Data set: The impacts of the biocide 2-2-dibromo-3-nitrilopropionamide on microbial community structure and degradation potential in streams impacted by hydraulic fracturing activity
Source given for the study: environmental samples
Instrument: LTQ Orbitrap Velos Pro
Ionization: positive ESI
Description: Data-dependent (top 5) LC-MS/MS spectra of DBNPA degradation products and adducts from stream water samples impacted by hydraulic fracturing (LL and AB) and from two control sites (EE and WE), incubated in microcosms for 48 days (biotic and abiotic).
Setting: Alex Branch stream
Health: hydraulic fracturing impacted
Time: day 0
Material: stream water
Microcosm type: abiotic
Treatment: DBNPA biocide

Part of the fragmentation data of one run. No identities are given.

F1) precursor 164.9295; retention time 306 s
Main peaks [over 10%]: 119.9514; 120.0237. Other peaks [up to 10%]: 58.9754; 79.9910; 80.9635; 83.0670; 95.9645; 123.1219; 137.0798; 137.0963; 138.1160; 147.0806; 150.8785.

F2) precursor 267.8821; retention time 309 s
Main peaks [over 10%]: 120.0236; 164.9300; 228.8868; 236.8948; 237.8924; 246.8724; 247.8631; 249.8473; 250.9678; 255.8638; 255.8778; 256.8679; 264.8691; 265.8745.

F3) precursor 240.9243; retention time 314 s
Main peaks [over 10%]: 220.9192; 238.9298. Other peaks [up to 10%]: 142.9481; 171.9219; 194.9069; 196.9172; 222.9148; 240.9252.

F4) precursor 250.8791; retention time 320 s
Main peaks [over 10%]: 231.8620; 232.8699; 240.8672; 250.8804.

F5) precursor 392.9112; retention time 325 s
Main peaks [over 10%]: 364.8043; 374.7621; 374.8107. Other peaks [up to 10%]: 137.9007; 248.0231; 268.7443; 271.8159; 304.7999; 322.8095; 333.6908; 333.9179; 333.9786; 347.8018; 374.7346.

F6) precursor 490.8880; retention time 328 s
Main peaks [over 10%]: 392.8138; 402.7772; 410.8250; 445.8256; 472.7369; 472.7801; 472.8248; 473.7435. Other peaks [up to 10%]: 165.0254; 403.7787; 442.2684; 444.7704; 464.8000; 473.8265.

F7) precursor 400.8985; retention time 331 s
Main peaks [over 10%]: 302.9237; 320.9343; 382.8904.

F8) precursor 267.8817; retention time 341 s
Main peaks [over 10%]: 187.9583; 188.9419; 189.9557; 207.0038; 207.9876; 225.0144; 226.8643; 244.8743; 250.9675; 251.9664. Other peaks [up to 10%]: 88.0986; 222.2655; 233.9078; 259.3226.

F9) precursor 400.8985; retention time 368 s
Main peaks [over 10%]: 302.9238; 320.9344; 382.8906.

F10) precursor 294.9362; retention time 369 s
Main peaks [over 10%]: 249.8726; 250.8804; 253.8790; 258.8768; 264.0123; 265.0085; 271.8858; 276.8634; 280.8910. Other peaks [up to 10%]: 168.9876; 234.9076; 267.8835; 276.8353; 277.9749.

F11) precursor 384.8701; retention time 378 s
Main peaks [over 10%]: 286.8956; 365.8657; 366.8619; 384.8726. Other peaks [up to 10%]: 285.8992; 304.9062; 366.7557; 366.7944; 366.8154.

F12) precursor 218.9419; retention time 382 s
Main peaks [over 10%]: 146.9888; 200.9198. Other peaks [up to 10%]: 80.9709; 120.0238; 120.9662; 144.9930; 156.0735; 175.0027; 188.9258; 191.0405; 200.1005; 201.0374; 203.1428; 209.8891.

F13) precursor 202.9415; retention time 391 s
Main peaks [over 10%]: 161.9418; 184.9473; 185.0421; 186.0761. Other peaks [up to 10%]: 111.0443; 113.0211; 114.9717; 116.0705; 120.0237; 143.0315; 158.9978; 182.9631; 183.9509; 200.9743.

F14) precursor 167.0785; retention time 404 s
Main peaks [over 10%]: 148.9056; 149.9090; 167.0792. Other peaks [up to 10%]: 97.9423; 100.0447; 101.0283; 102.9846; 120.0236; 121.1009; 122.9260; 123.9757; 138.9641; 139.0753; 149.0964.

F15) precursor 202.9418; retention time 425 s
Main peaks [over 10%]: 113.0208; 120.0236; 140.9870; 158.9848; 158.9977; 161.9417; 175.0173; 182.9630; 184.9595; 185.0298; 185.0422; 185.0918; 185.9486; 186.0761.

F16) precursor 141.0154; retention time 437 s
Main peaks [over 10%]: 124.0394; 131.9918. Other peaks [up to 10%]: 96.0443; 96.9719; 99.0554; 102.9849; 108.9614; 110.9534; 113.0710; 119.9508; 120.0237; 127.0868; 128.0707; 136.9313.

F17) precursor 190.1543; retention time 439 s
Main peaks [over 10%]: 102.9847; 120.0237; 130.0863; 143.9503; 148.9089; 161.9609; 167.9817; 168.9809; 171.9457; 172.0185; 172.0970; 178.9208; 180.9832; 180.9948.

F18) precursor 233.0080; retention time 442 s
Main peaks [over 10%]: 102.9848; 120.0236; 160.9581; 160.9880; 161.0025; 183.9571; 186.9747; 192.9626; 204.9854; 205.0286; 214.9693; 214.9869; 215.0403; 215.1028.

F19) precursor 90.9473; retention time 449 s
Main peaks [over 10%]: 54.9519; 64.0854; 72.0168; 72.9369; 73.0456; 78.9559; 78.9989; 79.9968; 80.9492; 83.9967; 84.8971; 88.0042; 89.0021.

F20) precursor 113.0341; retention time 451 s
Main peaks [over 10%]: 92.0257; 101.0309; 102.9848; 110.0361. Other peaks [up to 10%]: 51.8970; 62.9893; 63.0233; 85.0068; 85.0650; 95.8834.

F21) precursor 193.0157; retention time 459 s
Main peaks [over 10%]: 102.9849; 150.0664; 165.0774; 166.0613; 176.0457. Other peaks [up to 10%]: 120.0235; 128.9634; 133.0399; 146.9740; 148.9899; 150.0305; 170.9142; 175.1481; 175.9196.

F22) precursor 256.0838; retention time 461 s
Main peaks [over 10%]: 102.9848; 182.9699; 183.9737; 237.9324; 237.9846. Other peaks [up to 10%]: 120.0236; 169.9061; 183.9668; 184.0576; 210.0092; 237.8865; 238.0688; 238.1058; 239.1392.

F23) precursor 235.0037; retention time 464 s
Main peaks [over 10%]: 102.9848; 136.9311; 169.0077; 174.0762; 179.1065; 187.0182; 216.8974; 216.9749. Other peaks [up to 10%]: 120.0235; 162.9727; 162.9836; 180.9832; 193.9068; 216.8633.

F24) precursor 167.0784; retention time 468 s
Main peaks [over 10%]: 102.9848; 148.9055; 149.9089. Other peaks [up to 10%]: 82.9130; 85.0396; 86.9267; 120.0236; 121.0888; 149.0189; 149.0231; 149.0963; 159.0823; 162.1138; 167.0791.

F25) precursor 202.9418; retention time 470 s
Main peaks [over 10%]: 102.9849; 158.9977; 161.9418; 186.1125; 192.9223. Other peaks [up to 10%]: 108.0444; 109.0477; 114.9715; 120.0237; 140.9872; 175.0177; 185.0298; 185.9483; 186.0761.

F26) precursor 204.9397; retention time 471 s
Main peaks [over 10%]: 102.9848; 120.0236; 187.9594. Other peaks [up to 10%]: 119.9513; 144.1018; 158.9612; 158.9742; 160.9897; 161.0461; 176.9720; 186.9692; 187.0455; 187.0656; 187.1482.

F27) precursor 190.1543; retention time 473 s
Main peaks [over 10%]: 102.9848; 120.0237; 146.0558; 161.9611; 167.9818; 168.9806; 172.0351; 180.9834. Other peaks [up to 10%]: 119.9513; 130.0863; 143.9507; 145.9767; 148.9093; 164.0663.

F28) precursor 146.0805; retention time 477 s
Main peaks [over 10%]: 102.9848; 105.9348; 124.9907; 128.0705; 129.0739. Other peaks [up to 10%]: 53.0699; 67.9257; 70.0966; 133.9960.

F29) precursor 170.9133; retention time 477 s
Main peaks [over 10%]: 102.9848; 152.9034; 170.9141. Other peaks [up to 10%]: 113.9634; 119.9513; 120.0236; 129.9586; 133.9958; 143.9744; 147.0036; 147.9695; 154.0865; 156.0090; 162.0547.

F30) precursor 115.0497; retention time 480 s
Main peaks [over 10%]: 102.9848. Other peaks [up to 10%]: 61.9531; 80.0423; 81.0146; 87.0633; 97.0652; 106.1423; 106.1446.

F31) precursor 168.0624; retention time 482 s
Main peaks [over 10%]: 102.9848; 120.0235; 151.0366; 168.0631. Other peaks [up to 10%]: 76.8722; 111.0442; 123.9480; 123.9841; 125.9734; 128.9926; 138.9649; 140.0709; 148.0023; 161.0741.

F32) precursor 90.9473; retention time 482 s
Main peaks [over 10%]: 69.9153; 75.9992; 78.9989; 79.9967; 82.8737; 83.9969; 84.9930; 88.0045.

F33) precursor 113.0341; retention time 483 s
Main peaks [over 10%]: 102.9848. Other peaks [up to 10%]: 54.9202; 67.0364; 72.0455; 74.9898; 85.0286; 88.9597; 92.0257; 95.0204; 95.0492; 101.0310; 104.0255; 110.0363; 113.0311.

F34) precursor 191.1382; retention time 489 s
Main peaks [over 10%]: 102.9848; 144.9583. Other peaks [up to 10%]: 104.9725; 116.9953; 119.9504; 120.0237; 130.8265; 135.1164; 145.0170; 168.9249; 173.9252; 175.0491; 178.9203; 180.8505.

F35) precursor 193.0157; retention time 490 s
Main peaks [over 10%]: 102.9849; 150.0663; 165.0772; 166.0612; 176.0456. Other peaks [up to 10%]: 120.0236; 128.9635; 133.0397; 150.0304; 170.9143; 175.9195; 178.9117; 180.9094; 187.9167.

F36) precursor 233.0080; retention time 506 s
Main peaks [over 10%]: 102.9848; 120.0234; 160.9751; 160.9879; 178.9859; 214.9861; 215.0890; 215.8963. Other peaks [up to 10%]: 50.0166; 53.9098; 81.9660; 153.0514; 163.8104; 189.0835.

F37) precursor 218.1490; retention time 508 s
Main peaks [over 10%]: 102.9848; 120.0237; 155.9869; 156.0737; 157.9092; 158.1177; 173.9975; 183.9930; 199.8528; 199.9767; 200.1000; 201.0952; 201.1315; 201.8583.

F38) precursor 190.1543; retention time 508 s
Main peaks [over 10%]: 102.9848; 120.0237; 146.0557; 147.0399; 164.0663; 168.9251; 171.9509; 171.9816; 172.0348; 172.0968. Other peaks [up to 10%]: 148.9094; 159.9815; 161.9610; 162.0910.

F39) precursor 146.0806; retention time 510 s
Main peaks [over 10%]: 102.9848; 128.0707; 129.0740; 133.9961; 143.0011. Other peaks [up to 10%]: 53.0355; 60.0379; 63.0110; 90.0748; 100.0753; 111.0879; 120.0236; 124.1566; 134.1136.

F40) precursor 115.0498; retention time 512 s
Main peaks [over 10%]: 87.0440; 102.9849. Other peaks [up to 10%]: 55.9235; 57.9126; 69.0700; 80.9714; 97.0402; 97.0645; 97.1012; 99.0381; 99.0707.

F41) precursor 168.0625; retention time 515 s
Main peaks [over 10%]: 102.9849; 120.0238; 125.9738; 137.9725; 140.0707; 144.9695; 151.0367; 153.9749. Other peaks [up to 10%]: 119.9509; 119.9619; 123.9845; 124.0611; 158.9670; 162.9803.

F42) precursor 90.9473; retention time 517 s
Main peaks [over 10%]: 52.0088; 59.0099; 66.9334; 73.0907; 78.9989; 79.9965; 81.0414; 84.9942; 86.0067; 88.0042.

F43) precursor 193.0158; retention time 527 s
Main peaks [over 10%]: 102.9848; 120.0236; 124.0394; 137.9724; 150.0662; 164.1069; 166.0611; 169.0626; 170.9142; 175.9194; 176.0454; 178.9113. Other peaks [up to 10%]: 177.0441; 180.9092.

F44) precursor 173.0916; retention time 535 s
Main peaks [over 10%]: 114.0915; 126.9716; 142.9666; 155.0705; 156.1021. Other peaks [up to 10%]: 96.9610; 102.9849; 111.0442; 114.9716; 120.0237; 124.9561; 128.0707; 128.9508; 131.9506.

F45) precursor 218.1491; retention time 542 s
Main peaks [over 10%]: 102.9849; 120.0235; 155.9870; 156.0737; 157.9092; 158.1178; 174.0843; 183.9930; 199.8530; 199.9769; 200.0998; 200.1477; 201.1315; 201.8587.

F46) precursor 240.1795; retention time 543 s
Main peaks [over 10%]: 112.0757; 195.1227; 204.1019; 222.1124. Other peaks [up to 10%]: 102.9848; 120.0236; 128.0706; 130.0862; 140.0706; 178.1227; 193.9066; 194.1175; 195.9582; 212.1280.

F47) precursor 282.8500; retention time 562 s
Main peaks [over 10%]: 102.9848; 120.0236; 153.0998; 166.0477; 199.9766; 200.9803; 203.9326; 238.1049; 238.9637; 264.8291; 264.9437; 265.1160; 265.8696; 266.0197.

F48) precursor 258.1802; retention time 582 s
Main peaks [over 10%]: 179.9531; 215.8656; 242.1584. Other peaks [up to 10%]: 102.9849; 114.0915; 115.0950; 120.0238; 128.0706; 129.0740; 198.8386; 225.1308; 241.1550; 241.8450; 242.1382.

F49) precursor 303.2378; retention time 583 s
Main peaks [over 10%]: 102.9849; 120.0238; 189.1601; 204.0448; 220.0395; 232.0396; 243.1709; 248.0346; 257.8732; 262.8573; 275.0455; 276.0295; 285.1452; 286.1292.

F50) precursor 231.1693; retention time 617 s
Main peaks [over 10%]: 120.0236; 204.0444; 215.1470. Other peaks [up to 10%]: 75.9405; 76.0262; 81.0647; 82.0403; 102.9850; 119.9505; 145.8600; 155.0658; 212.9200; 213.8520; 224.1268.

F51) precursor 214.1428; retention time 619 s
Main peaks [over 10%]: 120.0237; 197.1366. Other peaks [up to 10%]: 102.9848; 105.9349; 119.9512; 123.9460; 126.1280; 136.0633; 137.9706; 158.1340; 187.0868; 196.9288; 197.0502; 198.0558.

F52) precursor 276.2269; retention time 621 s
Main peaks [over 10%]: 120.0236; 231.8883; 234.8624; 245.8683; 247.8838; 249.8990; 252.8727; 257.8674; 258.1535; 258.8382; 259.8947; 263.8776. Other peaks [up to 10%]: 216.1231; 257.9404.

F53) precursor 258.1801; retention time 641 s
Main peaks [over 10%]: 241.1267; 241.1550. Other peaks [up to 10%]: 102.9849; 114.0914; 120.0237; 128.0708; 131.1179; 185.8936; 224.1281; 227.9482; 240.1234.

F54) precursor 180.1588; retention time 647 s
Main peaks [over 10%]: 120.0237; 138.9639; 152.1070; 156.9744; 163.9342. Other peaks [up to 10%]: 94.1047; 96.0806; 105.9347; 119.9510; 139.9434; 162.0916; 162.0992; 170.9135; 174.9861.

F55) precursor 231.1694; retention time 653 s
Main peaks [over 10%]: 120.0237; 204.0446; 215.1473. Other peaks [up to 10%]: 60.0794; 88.0136; 88.0940; 102.9849; 119.9511; 161.0836; 172.1331; 208.0032; 213.8510; 220.0151; 220.9023.

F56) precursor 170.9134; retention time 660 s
Main peaks [over 10%]: 120.0237; 152.9036; 153.0522; 170.9141. Other peaks [up to 10%]: 102.9848; 105.9347; 113.9636; 119.9506; 124.9761; 126.0915; 129.9585; 140.9707; 143.9740; 147.9690.

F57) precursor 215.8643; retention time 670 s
Main peaks [over 10%]: 107.9444; 135.9393; 136.9472; 197.1367. Other peaks [up to 10%]: 86.0964; 87.0997; 102.9848; 120.0236; 136.0632; 169.1418; 187.0868; 198.0084; 198.1124; 198.1394.

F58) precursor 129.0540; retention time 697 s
Main peaks [over 10%]: 96.9609; 110.0601; 120.0235; 124.9671. Other peaks [up to 10%]: 70.9578; 82.0651; 83.0685; 100.9559; 102.9848; 110.9605; 111.0439; 111.0636; 112.0474; 114.9715.

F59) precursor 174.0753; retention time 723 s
Main peaks [over 10%]: 102.9849; 114.0915; 120.0237; 129.9824; 130.9667; 143.9702; 156.0737; 156.1020. Other peaks [up to 10%]: 67.0265; 75.0086; 112.0474; 113.9635; 131.0585; 147.9932.

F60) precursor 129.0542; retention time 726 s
Main peaks [over 10%]: 82.0651; 83.0684; 96.9610; 110.0601; 111.0634; 120.0237; 124.9672. Other peaks [up to 10%]: 70.9578; 100.9560; 101.0788; 102.9849; 110.9611; 112.0474; 114.9715.

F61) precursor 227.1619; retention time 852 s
Main peaks [over 10%]: 100.1121; 209.1650. Other peaks [up to 10%]: 117.1388.

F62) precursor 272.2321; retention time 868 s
Main peaks [over 10%]: 100.0757; 120.0238; 128.1435; 184.0969; 228.1232; 255.1340; 256.1182. Other peaks [up to 10%]: 102.9848; 193.9300; 200.0920; 214.1077; 237.1965; 254.8686; 255.2064.

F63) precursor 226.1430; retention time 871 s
Main peaks [over 10%]: 100.1120; 120.0237; 209.1648. Other peaks [up to 10%]: 70.9206; 93.9750; 95.0532; 95.9463; 102.9849; 105.9351; 119.9502; 119.9761; 151.0925; 171.0956; 175.9966.

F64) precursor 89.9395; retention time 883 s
Main peaks [over 10%]: 68.9935; 77.9987; 78.9989; 82.9965; 83.9966; 87.0040. Other peaks [up to 10%]: 60.0635; 63.9165.

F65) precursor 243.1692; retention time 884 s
Main peaks [over 10%]: 209.1649; 226.1633; 227.1473; 227.1756. Other peaks [up to 10%]: 100.1122; 108.0444; 120.0236; 162.0764; 184.1333; 197.9012; 208.1524; 209.1370; 226.0036; 226.1438.

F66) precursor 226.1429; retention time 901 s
Main peaks [over 10%]: 100.1120; 209.1649. Other peaks [up to 10%]: 52.0613; 68.9178; 76.9972; 89.1254; 102.9845; 120.0235; 129.1403; 176.1076; 187.1980; 202.0788; 202.9806; 209.1362.

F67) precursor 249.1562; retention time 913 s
Main peaks [over 10%]: 120.0237; 176.9531; 230.8731; 231.8621; 249.1575. Other peaks [up to 10%]: 102.9850; 106.1465; 119.9512; 191.8883; 205.0166; 228.8864; 230.9505; 231.2106; 237.8924.

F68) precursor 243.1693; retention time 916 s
Main peaks [over 10%]: 120.0238; 209.1649; 226.0039; 226.1633; 227.1473; 227.1756. Other peaks [up to 10%]: 100.1120; 108.0444; 137.0709; 162.0765; 184.1334; 197.9014; 225.8886; 226.1430.

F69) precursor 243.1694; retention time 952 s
Main peaks [over 10%]: 209.1648; 226.0038; 226.1633; 227.1473; 227.1755. Other peaks [up to 10%]: 108.0445; 120.0237; 137.0709; 162.0763; 184.1331; 197.9012; 215.9117; 226.1433; 227.0810.

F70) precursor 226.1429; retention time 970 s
Main peaks [over 10%]: 120.0236; 209.1649. Other peaks [up to 10%]: 60.9544; 75.9835; 100.1119; 102.9850; 108.9093; 110.1322; 116.8786; 170.9387; 190.9495; 198.0209; 201.0236; 209.1375.

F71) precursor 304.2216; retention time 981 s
Main peaks [over 10%]: 120.0237; 200.1283; 204.0443; 220.0393; 232.0394; 233.0427; 248.0344; 262.8571; 276.0291; 285.1190; 286.1215; 286.8941. Other peaks [up to 10%]: 277.0329; 280.8667.

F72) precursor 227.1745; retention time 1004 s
Main peaks [over 10%]: 120.0236; 210.1682. Other peaks [up to 10%]: 71.0805; 100.1117; 102.9845; 105.9352; 117.1388; 119.9513; 156.9472; 161.9780; 169.9298; 174.0881; 209.9259; 210.1127.

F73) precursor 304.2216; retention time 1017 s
Main peaks [over 10%]: 120.0237; 204.0444; 220.0393; 232.0392; 233.0430; 248.0342; 262.8570; 276.0291; 277.0328; 285.1191; 286.1219; 286.8946. Other peaks [up to 10%]: 176.0069; 280.8678.

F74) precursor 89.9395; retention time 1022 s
Main peaks [over 10%]: 68.9935; 77.9987; 78.9990; 82.9966; 83.9966; 87.0040. Other peaks [up to 10%]: 50.0569; 51.0012; 55.9326.

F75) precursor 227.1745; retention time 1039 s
Main peaks [over 10%]: 120.0236; 210.1683. Other peaks [up to 10%]: 100.1123; 100.8612; 101.1153; 102.9848; 105.9347; 119.9514; 128.0895; 129.9653; 160.9958; 169.9300; 175.0260; 189.2268.

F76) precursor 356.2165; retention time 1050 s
Main peaks [over 10%]: 120.0237; 225.1598; 265.1282; 266.9994; 267.9988; 286.0097; 311.1339; 314.8289. Other peaks [up to 10%]: 102.9847; 209.1648; 285.0104; 310.0614; 332.8392; 339.1911.

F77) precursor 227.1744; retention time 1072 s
Main peaks [over 10%]: 120.0236; 210.1683. Other peaks [up to 10%]: 66.0916; 92.9762; 100.1121; 101.1152; 102.9849; 105.9347; 117.1183; 119.9512; 169.9298; 187.0263; 209.9255; 211.2337.

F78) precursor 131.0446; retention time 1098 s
Main peaks [over 10%]: 112.9558. Other peaks [up to 10%]: 59.0071; 64.9220; 72.9370; 74.9792; 89.9398; 90.8850; 98.0476; 102.9849; 105.9349; 108.8812; 110.9685; 120.0237; 128.8606.

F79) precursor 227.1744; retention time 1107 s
Main peaks [over 10%]: 120.0236; 210.1683. Other peaks [up to 10%]: 71.8918; 76.1074; 94.9259; 100.1121; 101.1157; 102.9848; 139.0911; 162.0010; 169.9300; 182.9158; 200.0943; 209.9254.

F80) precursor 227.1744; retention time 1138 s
Main peaks [over 10%]: 120.0236; 210.1682. Other peaks [up to 10%]: 50.9979; 61.0290; 74.9518; 86.9838; 100.1121; 102.9849; 168.1219; 169.9301; 174.8434; 181.9721; 209.8720; 209.9249.

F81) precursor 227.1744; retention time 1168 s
Main peaks [over 10%]: 120.0237; 210.1683. Other peaks [up to 10%]: 71.0589; 100.1121; 101.1155; 102.9846; 119.9508; 125.1236; 146.0801; 169.9298; 200.2534; 201.1870; 209.8548; 209.9248.

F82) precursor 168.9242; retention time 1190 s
Main peaks [over 10%]: 120.0236; 125.9736; 150.9143; 151.0755; 168.9250. Other peaks [up to 10%]: 100.9934; 102.9849; 105.9350; 119.9507; 127.0390; 136.0625; 139.9530; 141.0542; 151.8962.

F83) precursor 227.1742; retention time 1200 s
Main peaks [over 10%]: 120.0236; 210.1682. Other peaks [up to 10%]: 67.9140; 70.0324; 79.8839; 100.1118; 101.1154; 102.9847; 105.9352; 117.0907; 169.9299; 191.1743; 209.8735; 210.1479.

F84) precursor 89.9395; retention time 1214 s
Main peaks [over 10%]: 68.9933; 77.9987; 82.9964; 87.0041. Other peaks [up to 10%]: 55.0646; 62.0356; 78.9987; 79.9023; 88.0041.

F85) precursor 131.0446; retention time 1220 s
Main peaks [over 10%]: 112.9558. Other peaks [up to 10%]: 60.0588; 71.9278; 76.0493; 77.9506; 78.0842; 89.1159; 89.9398; 103.0545; 105.9349; 119.9512; 120.0236; 123.9335; 123.9449.

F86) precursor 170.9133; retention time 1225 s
Main peaks [over 10%]: 120.0237; 129.9587; 152.9036; 170.9142. Other peaks [up to 10%]: 102.9848; 123.9296; 124.9764; 140.9714; 143.1259; 143.9746; 147.9695; 152.1072; 154.8227; 155.9745.

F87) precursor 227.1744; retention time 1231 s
Main peaks [over 10%]: 210.1683. Other peaks [up to 10%]: 94.0434; 98.1315; 100.1119; 101.1155; 102.9846; 108.9212; 120.0236; 142.9327; 182.1705; 191.1907; 209.9247; 212.1198; 217.0481.

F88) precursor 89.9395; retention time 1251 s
Main peaks [over 10%]: 68.9934; 77.9987; 78.9990; 82.9965; 87.0040. Other peaks [up to 10%]: 57.9578; 69.0424; 85.9700.

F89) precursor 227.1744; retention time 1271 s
Main peaks [over 10%]: 120.0236; 210.1683. Other peaks [up to 10%]: 75.9634; 100.1120; 101.1158; 102.9850; 118.1419; 119.9511; 132.0069; 156.0804; 169.9297; 201.9840; 203.1020; 209.9251.

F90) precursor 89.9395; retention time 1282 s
Main peaks [over 10%]: 68.9934; 77.9987; 78.9990; 82.9965; 87.0040. Other peaks [up to 10%]: 65.0044; 72.0444; 86.9013.

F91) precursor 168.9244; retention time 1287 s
Main peaks [over 10%]: 120.0237; 123.0805; 125.9737; 127.0391; 150.9144; 151.0752; 168.9250. Other peaks [up to 10%]: 95.0788; 95.0855; 100.0757; 100.1121; 102.9850; 112.0755; 139.9525.
